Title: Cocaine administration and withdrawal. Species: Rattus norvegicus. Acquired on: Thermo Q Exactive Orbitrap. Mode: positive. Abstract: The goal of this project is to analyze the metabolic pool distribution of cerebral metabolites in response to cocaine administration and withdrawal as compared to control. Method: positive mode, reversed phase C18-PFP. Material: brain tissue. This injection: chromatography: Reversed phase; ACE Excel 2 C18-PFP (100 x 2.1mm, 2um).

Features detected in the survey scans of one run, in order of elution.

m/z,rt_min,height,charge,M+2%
719.5,5.44,2.9e4,-,-
474.4,5.44,2.9e4,-,-
426.2,5.44,2.8e4,-,-
480.4,5.44,2.8e4,-,-
323.3,5.44,2.7e4,-,-
640.4,5.44,6.0e4,-,-
637.6,5.44,5.8e4,-,-
683.6,5.44,5.8e4,-,-
722.4,5.44,4.7e4,-,-
257.0,5.44,4.6e4,-,-
679.6,5.44,4.5e4,1,-
674.4,5.44,4.4e4,-,-
630.4,5.44,4.1e4,-,-
766.4,5.44,3.8e4,1,-
723.5,5.44,3.6e4,1,-
590.4,5.45,8.0e4,1,-
544.4,5.45,7.1e4,1,-
634.4,5.45,7.0e4,-,-
678.5,5.45,5.6e4,-,-
635.4,5.45,4.8e4,1,-
498.3,5.45,4.1e4,-,-
601.6,5.45,3.2e4,-,-
727.5,5.45,3.1e4,-,-
151.3,5.45,2.7e4,-,-
546.4,5.46,1.0e5,-,-
167.1,5.46,8.4e4,-,-
463.4,5.46,7.1e4,-,-
415.4,5.46,6.7e4,1,-
547.4,5.46,6.1e4,1,-
419.4,5.46,5.6e4,-,-
551.5,5.46,5.6e4,-,-
459.4,5.46,5.0e4,-,-
552.5,5.46,4.2e4,-,-
278.2,5.46,4.1e4,-,-
454.4,5.46,3.7e4,-,-
327.3,5.46,3.5e4,-,-
557.2,5.46,3.4e4,-,-
420.5,5.46,3.3e4,-,-
410.4,5.46,3.3e4,-,-
366.3,5.46,3.3e4,-,-
824.4,5.46,3.0e4,1,-
269.1,5.46,2.8e4,-,-
558.1,5.46,2.7e4,-,-
458.4,5.47,6.6e4,-,-
414.2,5.47,6.0e4,-,-
899.5,5.47,3.2e4,-,-
478.3,5.47,9.2e4,1,-
520.4,5.47,7.6e4,-,-
812.1,5.48,3.2e4,-,-
289.5,5.48,2.7e4,-,-
607.4,5.49,8.7e4,-,-
282.3,5.49,7.2e4,-,-
569.2,5.49,7.0e4,1,-
469.5,5.49,6.6e4,-,-
543.4,5.49,5.3e4,-,-
290.0,5.49,5.2e4,-,-
594.2,5.49,5.2e4,-,-
586.4,5.49,3.9e4,-,-
593.4,5.49,3.6e4,-,-
516.3,5.49,3.4e4,-,-
621.2,5.49,3.3e4,-,-
511.5,5.49,2.6e4,-,-
536.3,5.49,5.4e4,1,-
283.1,5.49,4.4e4,-,-
563.5,5.49,3.6e4,-,-
433.4,5.50,3.5e4,-,-
353.3,5.50,3.2e4,-,-
575.7,5.50,2.9e4,-,-
443.5,5.51,5.2e4,1,-
95.6,5.51,4.7e4,-,-
492.2,5.51,4.1e4,-,-
328.2,5.51,3.5e4,-,-
614.4,5.51,2.9e4,-,-
311.3,5.51,2.9e4,-,-
512.4,5.51,2.9e4,-,-
114.2,5.51,7.0e4,-,-
341.4,5.51,3.5e4,-,-
487.4,5.51,2.6e4,-,-
661.3,5.53,5.6e4,1,-
333.2,5.53,4.8e4,-,-
681.1,5.53,4.4e4,-,-
200.2,5.53,4.1e4,-,-
642.2,5.54,1.3e5,-,-
351.3,5.54,9.3e4,1,-
420.2,5.54,5.6e4,1,-
663.4,5.54,5.5e4,-,-
425.4,5.54,4.8e4,-,-
329.2,5.54,4.4e4,-,-
664.4,5.54,4.1e4,1,-
512.9,5.54,3.9e4,-,-
604.4,5.54,3.8e4,-,-
129.2,5.54,2.9e4,-,-
457.5,5.54,2.7e4,-,-
519.6,5.54,2.7e4,-,-
640.5,5.54,2.6e4,-,-
496.5,5.54,6.8e4,-,-
454.4,5.54,3.8e4,-,-
314.2,5.54,3.0e4,-,-
468.3,5.54,3.0e4,-,-
426.4,5.54,2.8e4,-,-
